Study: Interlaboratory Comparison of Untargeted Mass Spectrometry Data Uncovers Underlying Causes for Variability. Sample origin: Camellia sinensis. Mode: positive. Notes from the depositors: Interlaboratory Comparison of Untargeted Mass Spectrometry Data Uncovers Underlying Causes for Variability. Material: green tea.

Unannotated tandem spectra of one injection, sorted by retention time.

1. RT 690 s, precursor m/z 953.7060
953.6735;999|953.7733;18|953.5719;7|953.5007;6

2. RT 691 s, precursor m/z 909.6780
909.6480;999|909.7466;17|909.5414;16

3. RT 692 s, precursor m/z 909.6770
909.6469;999|909.7449;18|909.5399;16

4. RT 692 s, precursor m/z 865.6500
865.6213;999|865.7168;18|865.5225;7|866.0193;5

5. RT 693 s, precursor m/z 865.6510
865.6208;999|865.7175;19|865.5236;6|866.0192;5

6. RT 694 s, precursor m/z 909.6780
823.6005;999|631.2532;799

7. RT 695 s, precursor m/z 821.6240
680.1609;999

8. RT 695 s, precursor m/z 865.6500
605.4759;999|607.4944;990|313.2732;843|856.4728;673|851.4585;649|184.0720;580|639.5024;508|587.4655;504|507.3966;502|827.3511;501

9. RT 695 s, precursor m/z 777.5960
184.0737;999|313.2716;275|695.3354;273|519.4018;208|696.3452;160|695.9184;147|407.1888;144|633.6606;138|747.8050;135|533.4199;116

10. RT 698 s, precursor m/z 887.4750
869.4551;999|609.2597;900|869.4056;814|870.4504;722|817.0707;452|789.3814;400|661.5622;373|151.0358;338|645.3943;325|718.9613;325

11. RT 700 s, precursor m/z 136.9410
98.9620;999|98.9847;827|80.9739;150

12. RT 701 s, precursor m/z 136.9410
98.9846;999|98.9621;911|80.9737;216

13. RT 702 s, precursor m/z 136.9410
98.9844;999|98.9618;656|80.9741;179

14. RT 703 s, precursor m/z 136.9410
98.9844;999|98.9620;634|80.9737;206

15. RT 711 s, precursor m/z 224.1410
165.0551;999|93.0706;391|121.0642;310|97.9689;308|141.9581;172|101.9501;126|168.9482;116|79.0537;107|166.0593;82|99.9686;67

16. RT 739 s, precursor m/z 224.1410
165.0554;999|93.0707;271|121.0647;263|166.0604;111|97.9690;84|101.9501;79|79.0544;75|141.9597;71|167.9128;66|165.9120;38

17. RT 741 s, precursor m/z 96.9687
80.9732;999|61.9292;47

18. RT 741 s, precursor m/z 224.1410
165.0552;999|93.0703;285|121.0657;262|166.0586;126|79.0551;107|97.9694;95|167.9122;83|141.9611;72|101.9505;39|94.0752;37

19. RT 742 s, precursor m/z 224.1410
165.0554;999|93.0701;373|121.0656;368|166.0576;92|97.9691;90|167.9118;89|79.0540;85|141.9590;50|153.9133;44|101.9514;41

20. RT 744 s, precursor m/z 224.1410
165.0554;999|93.0698;312|121.0656;289|79.0551;93|97.9701;88|166.0585;81|119.0504;69|122.0690;59|167.9145;59|101.9497;53

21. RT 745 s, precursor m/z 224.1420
165.0552;999|93.0700;325|121.0655;291|97.9698;115|166.0584;94|79.0536;93|167.9127;92|58.0655;44|91.0540;39|141.9592;37
